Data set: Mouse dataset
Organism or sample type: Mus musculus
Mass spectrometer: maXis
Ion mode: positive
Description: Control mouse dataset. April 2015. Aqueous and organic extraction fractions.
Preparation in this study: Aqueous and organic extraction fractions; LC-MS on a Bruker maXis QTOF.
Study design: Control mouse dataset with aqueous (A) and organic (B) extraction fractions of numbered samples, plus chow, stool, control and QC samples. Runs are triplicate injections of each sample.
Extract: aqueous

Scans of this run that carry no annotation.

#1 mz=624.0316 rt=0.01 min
289.944 [1]
331.954 [2]
351.959 [2]
393.969 [4]
413.975 [2]
415.972 [3]
455.988 [3]
457.982 [1]
475.993 [3]
477.988 [5]
540.006 [12]
541.008 [2]
558.015 [5]
622.029 [100]
624.030 [3]

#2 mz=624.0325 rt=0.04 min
269.935 [1]
289.944 [1]
331.953 [1]
393.969 [3]
413.976 [2]
415.971 [3]
455.988 [3]
457.985 [1]
475.993 [3]
477.989 [5]
478.985 [1]
540.005 [12]
541.009 [2]
558.013 [4]
622.028 [100]
624.033 [3]

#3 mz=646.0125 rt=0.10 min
164.949 [15]
325.844 [11]
327.153 [10]
343.018 [11]
348.978 [11]
357.921 [13]
391.046 [11]
403.405 [10]
438.831 [12]
446.805 [12]
456.920 [11]
469.923 [11]
501.312 [12]
509.985 [11]
559.064 [11]
584.999 [15]
644.007 [100]
644.093 [11]

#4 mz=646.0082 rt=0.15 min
213.999 [7]
228.767 [9]
249.012 [8]
311.162 [7]
312.927 [7]
380.954 [10]
393.952 [8]
396.278 [10]
404.798 [9]
436.916 [9]
444.360 [10]
446.334 [8]
458.423 [8]
464.782 [9]
486.184 [8]
560.061 [8]
644.011 [100]
644.118 [10]

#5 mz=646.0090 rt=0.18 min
178.038 [8]
247.974 [11]
304.038 [7]
311.183 [7]
311.868 [8]
357.078 [11]
367.037 [8]
384.958 [7]
391.908 [8]
409.432 [7]
417.432 [7]
445.788 [8]
472.957 [8]
503.328 [12]
568.420 [7]
601.998 [9]
622.035 [8]
644.009 [100]

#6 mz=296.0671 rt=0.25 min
104.106 [89]
105.112 [15]
130.091 [9]
151.044 [9]
164.931 [11]
166.100 [13]
168.962 [13]
174.909 [9]
180.906 [24]
196.878 [13]
198.979 [9]
212.851 [15]
214.846 [11]
221.062 [10]
236.991 [100]
238.988 [13]
257.246 [10]
296.067 [33]

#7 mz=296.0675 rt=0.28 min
104.107 [100]
136.104 [12]
148.004 [14]
152.024 [19]
159.024 [17]
163.967 [11]
164.929 [17]
169.984 [16]
170.036 [17]
180.908 [10]
192.020 [18]
193.112 [13]
196.880 [14]
198.881 [13]
207.992 [12]
236.996 [46]
279.141 [10]
296.067 [12]

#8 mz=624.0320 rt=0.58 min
291.938 [1]
311.947 [1]
331.955 [2]
351.959 [1]
391.974 [1]
393.972 [4]
395.963 [1]
413.977 [2]
415.972 [2]
455.988 [2]
457.982 [1]
475.993 [5]
477.987 [8]
540.006 [15]
541.004 [2]
558.015 [4]
622.029 [100]
624.029 [3]

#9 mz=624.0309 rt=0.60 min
331.955 [2]
351.958 [1]
393.968 [3]
413.976 [2]
415.972 [2]
455.985 [3]
475.994 [3]
477.988 [4]
540.004 [12]
541.006 [2]
558.015 [3]
559.021 [1]
622.029 [100]
624.030 [2]

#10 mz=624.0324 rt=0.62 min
125.991 [1]
289.941 [1]
331.954 [2]
351.959 [2]
393.969 [3]
413.977 [2]
415.972 [3]
455.987 [2]
475.991 [3]
477.986 [6]
540.005 [12]
541.005 [3]
558.016 [5]
622.028 [100]
624.032 [2]

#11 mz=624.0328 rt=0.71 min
269.939 [1]
289.943 [1]
331.953 [2]
351.961 [1]
393.970 [2]
413.976 [1]
415.971 [2]
455.988 [2]
475.993 [3]
477.988 [6]
540.006 [14]
541.008 [2]
558.016 [5]
622.029 [100]
624.031 [3]

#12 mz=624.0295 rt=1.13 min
289.945 [1]
331.953 [1]
351.960 [1]
353.954 [1]
393.969 [4]
413.976 [2]
415.971 [2]
455.986 [4]
457.980 [1]
475.992 [4]
477.988 [6]
540.005 [15]
541.006 [2]
558.015 [5]
622.028 [100]
624.032 [3]

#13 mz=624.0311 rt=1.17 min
289.941 [2]
331.953 [2]
351.959 [1]
373.962 [1]
393.971 [3]
413.976 [2]
415.972 [2]
455.987 [3]
475.991 [4]
477.990 [5]
540.004 [13]
541.005 [1]
558.016 [4]
622.028 [100]
624.030 [3]

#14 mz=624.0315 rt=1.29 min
331.952 [2]
351.957 [2]
393.969 [3]
413.977 [2]
415.971 [2]
455.986 [2]
475.993 [3]
477.988 [5]
540.004 [12]
541.008 [1]
558.016 [4]
622.028 [100]
624.032 [2]

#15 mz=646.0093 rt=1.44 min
175.066 [8]
186.073 [8]
189.068 [8]
215.103 [8]
222.092 [9]
245.077 [10]
249.000 [8]
293.072 [10]
317.006 [8]
355.057 [7]
378.116 [8]
407.999 [8]
433.913 [10]
440.029 [8]
443.304 [7]
532.007 [9]
634.788 [8]
644.004 [100]

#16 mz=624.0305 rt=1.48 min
289.944 [1]
331.952 [2]
393.971 [3]
413.975 [2]
415.972 [2]
455.986 [3]
457.980 [1]
475.992 [3]
477.989 [5]
540.005 [12]
541.008 [2]
558.014 [4]
622.028 [100]
624.032 [2]

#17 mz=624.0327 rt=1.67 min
289.944 [2]
331.953 [1]
393.969 [3]
413.976 [2]
415.971 [2]
455.987 [2]
457.986 [1]
475.994 [2]
477.988 [4]
540.004 [11]
541.007 [2]
558.015 [4]
622.029 [100]
624.031 [3]

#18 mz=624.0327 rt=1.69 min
289.943 [1]
331.955 [1]
351.960 [1]
373.963 [1]
393.970 [3]
413.977 [2]
415.973 [2]
455.988 [2]
457.983 [1]
475.993 [4]
477.986 [5]
540.004 [15]
541.010 [2]
558.017 [5]
622.028 [100]
624.033 [2]

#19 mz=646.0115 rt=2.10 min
165.075 [9]
168.080 [9]
309.007 [9]
329.162 [8]
333.054 [9]
350.392 [9]
355.383 [9]
389.379 [10]
401.959 [9]
416.944 [10]
484.566 [9]
490.243 [11]
513.393 [10]
515.076 [9]
548.232 [12]
575.173 [9]
644.005 [100]
644.108 [9]

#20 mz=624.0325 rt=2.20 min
269.936 [1]
331.951 [2]
351.961 [2]
393.969 [3]
413.978 [2]
415.971 [2]
455.986 [3]
457.984 [1]
475.995 [3]
477.987 [4]
540.005 [12]
541.007 [2]
558.015 [5]
622.028 [100]
624.033 [3]

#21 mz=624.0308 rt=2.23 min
289.943 [1]
290.927 [1]
331.954 [2]
393.969 [3]
413.976 [2]
415.970 [2]
455.986 [3]
475.992 [4]
477.988 [4]
540.004 [10]
541.006 [2]
558.015 [4]
622.028 [100]
624.031 [3]

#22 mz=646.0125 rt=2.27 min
168.108 [11]
230.958 [12]
279.212 [11]
358.825 [10]
367.922 [10]
377.949 [10]
414.424 [11]
429.026 [10]
435.672 [10]
448.970 [10]
454.180 [12]
465.966 [10]
480.517 [10]
497.922 [10]
544.459 [9]
546.504 [10]
601.694 [12]
644.012 [100]

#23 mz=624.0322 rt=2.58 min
290.926 [2]
331.953 [2]
349.965 [1]
351.959 [1]
393.970 [3]
413.977 [2]
415.974 [2]
455.987 [3]
475.994 [2]
477.986 [5]
540.005 [12]
541.009 [2]
558.015 [5]
622.029 [100]
624.029 [2]

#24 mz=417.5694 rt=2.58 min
55.949 [12]
87.121 [13]
101.113 [13]
129.103 [65]
136.074 [100]
187.105 [22]
188.106 [18]
197.124 [15]
215.103 [18]
238.031 [18]
244.119 [13]
245.076 [13]
284.139 [18]
309.188 [15]
315.150 [16]
326.132 [18]
337.720 [13]
356.097 [13]

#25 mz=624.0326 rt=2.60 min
274.929 [1]
289.943 [2]
331.953 [2]
351.958 [1]
393.972 [4]
413.977 [2]
415.971 [2]
455.984 [3]
457.985 [1]
475.993 [4]
477.990 [5]
540.004 [12]
541.006 [1]
558.014 [5]
622.029 [100]
624.032 [3]

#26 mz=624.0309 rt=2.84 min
269.938 [1]
289.944 [1]
291.938 [1]
331.953 [2]
351.959 [2]
393.969 [3]
413.975 [2]
415.970 [2]
455.986 [3]
475.994 [4]
477.989 [5]
540.006 [12]
541.008 [2]
558.016 [5]
622.029 [100]
624.033 [3]

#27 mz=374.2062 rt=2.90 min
104.052 [73]
129.101 [100]
130.083 [20]
146.062 [94]
147.113 [21]
148.057 [10]
157.132 [12]
159.075 [29]
174.058 [21]
187.071 [32]
244.089 [9]
257.200 [12]
258.176 [11]
275.207 [51]
276.210 [11]
284.124 [11]
289.086 [11]
312.117 [11]

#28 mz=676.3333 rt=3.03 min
106.050 [45]
129.099 [74]
183.148 [48]
185.092 [40]
203.101 [100]
213.087 [44]
216.134 [50]
230.114 [64]
231.097 [96]
240.136 [44]
386.203 [36]
416.197 [39]
442.222 [70]
464.719 [41]
499.261 [45]
525.260 [43]
628.357 [35]
643.306 [38]

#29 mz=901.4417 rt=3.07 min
129.103 [29]
140.072 [21]
203.102 [36]
230.111 [23]
231.094 [62]
274.098 [21]
313.187 [22]
377.160 [22]
473.198 [25]
507.269 [21]
589.248 [44]
601.282 [22]
804.044 [23]
824.410 [22]
830.898 [33]
831.396 [43]
832.387 [23]
901.436 [100]

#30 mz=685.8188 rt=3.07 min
129.101 [89]
183.146 [30]
185.088 [64]
187.067 [51]
203.101 [92]
205.097 [30]
216.131 [40]
231.095 [100]
240.134 [50]
331.157 [30]
341.160 [31]
407.175 [31]
416.194 [60]
464.714 [34]
465.155 [34]
465.219 [40]
622.025 [90]
623.033 [36]

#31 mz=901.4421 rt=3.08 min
129.104 [38]
157.098 [18]
187.072 [23]
203.104 [26]
231.097 [51]
232.105 [18]
258.105 [19]
274.102 [17]
313.185 [48]
332.145 [24]
368.192 [21]
386.201 [26]
456.208 [21]
460.207 [17]
717.331 [24]
830.894 [20]
831.385 [29]
901.445 [100]

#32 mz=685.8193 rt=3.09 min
102.058 [24]
129.101 [55]
183.149 [29]
195.073 [24]
203.102 [100]
216.133 [34]
226.123 [23]
230.112 [32]
231.096 [57]
240.136 [24]
258.108 [34]
369.175 [26]
407.184 [24]
456.205 [24]
525.246 [24]
601.276 [25]
622.030 [94]
623.023 [49]

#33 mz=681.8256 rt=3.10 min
129.103 [23]
140.071 [16]
203.100 [44]
231.096 [19]
232.101 [13]
240.135 [13]
259.103 [12]
416.196 [15]
442.194 [13]
443.207 [13]
447.215 [17]
456.219 [18]
477.992 [14]
547.184 [14]
606.248 [14]
621.951 [17]
622.029 [100]
623.028 [14]

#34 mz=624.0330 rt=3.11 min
331.955 [2]
351.959 [2]
393.970 [4]
413.976 [2]
415.972 [2]
455.989 [2]
475.992 [3]
477.988 [5]
540.005 [12]
541.006 [2]
558.014 [5]
622.028 [100]
624.033 [2]

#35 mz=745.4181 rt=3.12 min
248.121 [13]
253.169 [14]
373.182 [11]
382.211 [15]
400.221 [12]
401.158 [12]
403.669 [11]
433.370 [11]
438.335 [13]
445.254 [11]
482.303 [13]
562.641 [11]
617.368 [16]
622.467 [13]
624.649 [11]
648.768 [12]
728.403 [19]
745.411 [100]

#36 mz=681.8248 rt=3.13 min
129.099 [13]
159.079 [12]
185.092 [16]
203.103 [17]
213.088 [22]
216.170 [11]
230.115 [18]
231.094 [12]
258.149 [26]
359.199 [12]
407.179 [12]
442.195 [11]
442.228 [16]
464.719 [11]
586.950 [11]
622.027 [100]
623.032 [14]
679.333 [13]

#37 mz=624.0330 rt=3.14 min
331.951 [2]
351.962 [2]
393.970 [3]
413.975 [2]
415.973 [2]
455.985 [3]
457.982 [1]
475.993 [3]
477.989 [6]
540.006 [13]
541.009 [3]
558.017 [4]
622.029 [100]
624.034 [2]

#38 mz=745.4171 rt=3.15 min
243.134 [31]
369.152 [16]
382.192 [23]
397.102 [14]
416.717 [14]
429.884 [15]
453.227 [16]
524.163 [14]
549.034 [14]
555.315 [21]
555.376 [14]
576.773 [18]
576.811 [15]
592.736 [15]
621.281 [18]
642.351 [16]
700.019 [16]
745.416 [100]

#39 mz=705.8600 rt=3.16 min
102.055 [20]
129.100 [52]
140.069 [20]
171.112 [24]
185.090 [28]
203.104 [100]
204.109 [21]
231.098 [79]
240.097 [21]
240.133 [28]
314.132 [23]
327.202 [30]
359.157 [22]
592.312 [30]
592.976 [23]
644.002 [25]
644.009 [19]
705.865 [35]

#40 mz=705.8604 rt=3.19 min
129.102 [73]
168.062 [20]
171.109 [22]
185.094 [32]
198.089 [27]
203.102 [100]
208.103 [19]
213.088 [19]
230.112 [41]
230.151 [28]
231.096 [68]
240.139 [24]
258.105 [30]
327.206 [23]
341.147 [21]
456.251 [21]
601.295 [22]
680.356 [30]

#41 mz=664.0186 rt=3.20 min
101.070 [13]
120.082 [18]
129.100 [12]
142.124 [14]
186.075 [12]
187.145 [100]
188.146 [16]
199.111 [13]
215.138 [13]
223.104 [11]
230.151 [20]
231.091 [14]
548.624 [10]
592.310 [21]
592.640 [17]
592.973 [10]
622.031 [52]
664.022 [11]

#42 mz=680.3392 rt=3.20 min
106.048 [30]
129.099 [35]
152.055 [20]
185.095 [16]
187.070 [23]
203.102 [30]
213.095 [17]
217.113 [21]
230.151 [24]
231.096 [33]
240.131 [20]
245.112 [16]
268.165 [16]
463.701 [16]
482.238 [16]
592.298 [19]
622.028 [100]
638.334 [16]

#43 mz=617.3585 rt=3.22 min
102.054 [11]
129.101 [16]
248.917 [10]
253.160 [18]
254.167 [12]
265.002 [8]
322.951 [8]
399.235 [11]
400.237 [14]
415.975 [11]
443.178 [8]
455.980 [9]
477.984 [22]
516.310 [9]
540.007 [53]
558.015 [15]
600.352 [10]
617.358 [100]

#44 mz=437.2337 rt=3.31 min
129.103 [20]
136.070 [12]
180.081 [11]
189.090 [11]
226.121 [11]
236.113 [13]
238.126 [11]
266.143 [12]
267.170 [12]
288.202 [11]
309.131 [12]
317.102 [11]
332.982 [11]
352.026 [11]
356.134 [11]
383.163 [19]
424.730 [11]
437.234 [100]

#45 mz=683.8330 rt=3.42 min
127.037 [7]
129.100 [10]
233.110 [8]
288.119 [7]
314.143 [7]
337.151 [9]
376.087 [7]
400.747 [7]
523.102 [7]
560.175 [7]
579.137 [7]
584.749 [8]
600.578 [7]
622.028 [100]
622.102 [10]
623.033 [11]
624.032 [10]
644.831 [7]

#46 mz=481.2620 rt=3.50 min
96.049 [9]
196.091 [14]
219.068 [13]
248.878 [12]
274.173 [9]
322.212 [11]
322.691 [13]
334.112 [10]
335.700 [12]
341.233 [10]
361.128 [10]
362.802 [10]
365.110 [9]
380.740 [10]
406.226 [12]
428.125 [10]
459.251 [12]
481.263 [100]

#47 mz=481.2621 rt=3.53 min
110.073 [18]
120.077 [25]
129.105 [27]
140.072 [12]
155.086 [14]
167.049 [12]
170.060 [12]
189.096 [15]
199.105 [20]
200.849 [13]
249.119 [13]
265.106 [14]
301.033 [14]
304.162 [12]
402.147 [12]
407.194 [12]
408.253 [12]
481.258 [100]

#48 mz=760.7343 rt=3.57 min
104.050 [20]
129.102 [100]
130.103 [31]
185.094 [24]
213.087 [31]
226.118 [71]
240.137 [34]
244.130 [37]
344.114 [18]
373.178 [19]
437.735 [18]
447.171 [19]
457.316 [22]
519.296 [18]
544.202 [31]
636.353 [23]
754.410 [21]
760.739 [92]

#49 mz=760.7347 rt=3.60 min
129.101 [100]
147.112 [24]
185.091 [17]
213.083 [22]
226.115 [32]
240.134 [30]
244.129 [44]
275.205 [33]
415.165 [20]
516.388 [20]
544.213 [30]
561.349 [19]
585.235 [20]
603.404 [35]
679.374 [20]
731.506 [23]
755.395 [18]
760.744 [61]

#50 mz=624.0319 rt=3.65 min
289.943 [1]
331.954 [2]
353.957 [1]
393.971 [2]
413.976 [2]
415.973 [2]
455.988 [3]
475.993 [3]
477.988 [5]
540.003 [12]
541.008 [2]
558.015 [5]
622.028 [100]
624.029 [4]

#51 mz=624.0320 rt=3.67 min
274.932 [1]
331.952 [2]
393.972 [3]
413.975 [2]
415.974 [2]
455.986 [3]
475.994 [4]
477.988 [6]
540.005 [14]
541.008 [2]
558.016 [4]
622.028 [100]
624.032 [2]

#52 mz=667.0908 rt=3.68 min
101.075 [15]
143.115 [30]
148.060 [15]
217.080 [16]
227.065 [26]
228.066 [21]
244.125 [17]
245.077 [15]
255.130 [18]
258.109 [15]
341.159 [18]
373.136 [18]
387.156 [36]
495.957 [15]
497.283 [18]
605.269 [15]
622.025 [100]
623.023 [30]

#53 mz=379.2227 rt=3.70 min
129.098 [100]
139.075 [14]
157.104 [16]
166.107 [14]
202.081 [14]
209.112 [14]
222.115 [14]
227.994 [14]
228.135 [15]
229.780 [14]
254.157 [17]
268.134 [16]
276.175 [14]
279.978 [14]
285.164 [14]
313.207 [16]
349.190 [18]
365.191 [19]

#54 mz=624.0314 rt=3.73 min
289.943 [1]
331.955 [2]
351.958 [1]
393.970 [3]
413.977 [2]
415.973 [2]
455.988 [3]
475.992 [3]
477.987 [5]
478.997 [1]
540.005 [13]
541.005 [2]
558.016 [5]
622.029 [100]
624.033 [4]

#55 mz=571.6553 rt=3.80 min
91.057 [17]
120.078 [27]
129.101 [74]
136.075 [100]
137.079 [31]
147.078 [24]
162.099 [18]
184.083 [15]
189.123 [17]
235.143 [49]
240.134 [20]
241.141 [19]
242.185 [18]
245.076 [17]
341.152 [18]
455.226 [17]
502.235 [17]
569.310 [33]

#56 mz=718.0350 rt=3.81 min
102.056 [16]
129.101 [100]
130.087 [19]
147.111 [21]
213.086 [21]
226.118 [32]
227.066 [20]
240.130 [17]
244.132 [16]
248.187 [18]
260.201 [24]
261.198 [18]
394.663 [16]
415.158 [17]
457.315 [17]
585.245 [18]
716.331 [19]
718.032 [27]

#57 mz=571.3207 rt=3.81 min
101.070 [13]
110.069 [20]
129.100 [69]
130.106 [18]
136.073 [100]
169.119 [12]
187.147 [17]
208.120 [12]
235.142 [21]
240.137 [22]
242.131 [18]
244.128 [20]
264.144 [16]
455.223 [15]
459.217 [14]
478.317 [13]
486.759 [13]
569.311 [55]

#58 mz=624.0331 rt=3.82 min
129.102 [1]
331.951 [1]
351.961 [2]
393.969 [3]
413.977 [2]
415.973 [2]
455.987 [3]
475.993 [3]
477.986 [5]
540.006 [12]
541.006 [2]
558.018 [5]
622.029 [100]
624.034 [3]

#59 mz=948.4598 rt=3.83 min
129.104 [17]
133.058 [11]
143.116 [11]
187.070 [18]
199.071 [13]
227.065 [40]
245.077 [38]
288.118 [36]
289.119 [10]
301.150 [21]
316.114 [100]
317.117 [10]
318.120 [12]
341.155 [10]
369.138 [11]
387.151 [71]
388.154 [14]
502.177 [13]

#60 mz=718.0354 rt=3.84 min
129.100 [100]
130.048 [41]
136.072 [31]
143.116 [29]
155.075 [25]
169.097 [33]
203.099 [31]
213.083 [46]
214.107 [33]
226.117 [87]
240.090 [25]
240.130 [42]
260.196 [35]
316.109 [25]
415.160 [30]
456.223 [25]
622.034 [29]
718.044 [33]

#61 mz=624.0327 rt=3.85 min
269.938 [1]
289.942 [1]
331.952 [1]
351.961 [1]
393.970 [3]
413.976 [2]
415.971 [2]
455.985 [3]
475.992 [3]
477.989 [6]
540.006 [13]
541.010 [2]
558.017 [4]
622.028 [100]
624.030 [2]

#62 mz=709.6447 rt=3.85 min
102.053 [20]
120.080 [15]
129.100 [100]
139.085 [24]
157.096 [16]
168.105 [18]
185.088 [20]
196.106 [15]
208.105 [17]
209.094 [23]
211.140 [20]
213.088 [22]
216.130 [18]
226.123 [34]
244.127 [30]
295.179 [16]
404.176 [14]
656.400 [14]

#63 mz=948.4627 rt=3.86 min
133.060 [10]
187.072 [10]
217.083 [9]
227.066 [38]
245.076 [33]
258.104 [9]
259.091 [7]
288.118 [24]
289.124 [9]
298.104 [9]
301.150 [17]
316.113 [100]
317.115 [17]
341.139 [10]
387.149 [55]
388.152 [11]
486.212 [8]
948.470 [15]

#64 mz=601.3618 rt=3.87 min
115.082 [19]
129.097 [14]
152.080 [17]
156.080 [14]
197.085 [14]
215.100 [15]
215.138 [12]
257.155 [14]
274.042 [12]
300.183 [15]
374.219 [12]
441.671 [18]
484.275 [12]
502.296 [58]
503.290 [28]
531.259 [12]
543.759 [12]
601.364 [100]

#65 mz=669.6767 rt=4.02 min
91.060 [23]
120.082 [34]
129.101 [100]
130.114 [20]
136.075 [20]
147.113 [27]
183.110 [20]
187.070 [20]
209.089 [20]
213.084 [21]
226.114 [34]
244.127 [33]
397.213 [18]
426.197 [23]
530.187 [19]
622.023 [97]
623.044 [23]
669.672 [39]

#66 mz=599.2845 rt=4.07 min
102.056 [21]
104.053 [22]
110.071 [25]
120.063 [20]
120.080 [36]
129.101 [100]
209.094 [19]
213.087 [32]
214.091 [20]
215.137 [20]
217.128 [26]
226.119 [54]
240.135 [20]
244.127 [55]
248.159 [25]
369.184 [22]
585.243 [28]
599.278 [25]

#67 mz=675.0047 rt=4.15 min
102.053 [19]
129.101 [100]
201.091 [16]
213.087 [36]
216.137 [16]
226.117 [30]
227.105 [14]
240.130 [22]
244.131 [23]
332.120 [17]
344.126 [23]
345.132 [14]
415.158 [14]
475.320 [14]
560.234 [16]
590.343 [15]
606.331 [14]
675.001 [33]

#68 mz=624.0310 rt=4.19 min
331.954 [1]
351.957 [1]
393.970 [3]
413.974 [3]
415.971 [2]
455.989 [4]
457.983 [2]
475.993 [4]
477.988 [5]
540.006 [12]
541.004 [2]
558.017 [4]
622.029 [100]
624.032 [2]

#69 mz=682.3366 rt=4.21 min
129.100 [13]
136.076 [13]
137.080 [11]
197.127 [11]
208.118 [12]
209.063 [11]
227.096 [10]
243.141 [10]
319.673 [10]
355.200 [13]
385.142 [10]
403.158 [12]
438.232 [11]
540.005 [11]
573.233 [14]
614.653 [12]
622.028 [100]
638.635 [10]

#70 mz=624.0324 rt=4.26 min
289.946 [2]
331.952 [1]
351.961 [1]
393.970 [3]
413.977 [3]
415.973 [2]
455.986 [3]
475.993 [3]
477.988 [5]
540.004 [11]
541.008 [2]
558.017 [5]
622.028 [100]
624.030 [2]

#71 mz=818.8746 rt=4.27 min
129.102 [58]
199.107 [17]
201.131 [16]
204.088 [23]
207.120 [23]
218.150 [41]
226.120 [60]
244.126 [61]
339.172 [16]
395.173 [16]
502.240 [20]
523.194 [16]
568.289 [19]
616.319 [17]
638.311 [17]
696.838 [17]
765.399 [16]
818.871 [100]

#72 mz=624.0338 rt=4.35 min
289.945 [1]
331.955 [2]
351.960 [1]
393.970 [3]
413.975 [2]
415.970 [2]
455.984 [3]
457.981 [1]
475.994 [3]
477.988 [6]
478.983 [1]
540.004 [14]
541.005 [2]
558.015 [5]
622.029 [100]
624.029 [4]

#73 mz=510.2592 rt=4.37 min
102.053 [23]
129.102 [100]
130.105 [15]
173.093 [12]
198.121 [16]
209.093 [13]
213.087 [31]
215.139 [13]
216.134 [13]
226.119 [23]
231.149 [8]
235.109 [8]
240.136 [21]
244.128 [23]
274.213 [10]
331.157 [9]
489.343 [7]
502.225 [8]

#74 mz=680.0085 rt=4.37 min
129.102 [100]
130.103 [17]
197.125 [15]
209.090 [24]
213.088 [24]
214.088 [20]
216.126 [19]
226.121 [36]
227.112 [19]
240.134 [30]
244.129 [17]
274.210 [17]
275.218 [17]
388.180 [18]
440.260 [17]
622.033 [65]
631.971 [17]
680.009 [44]
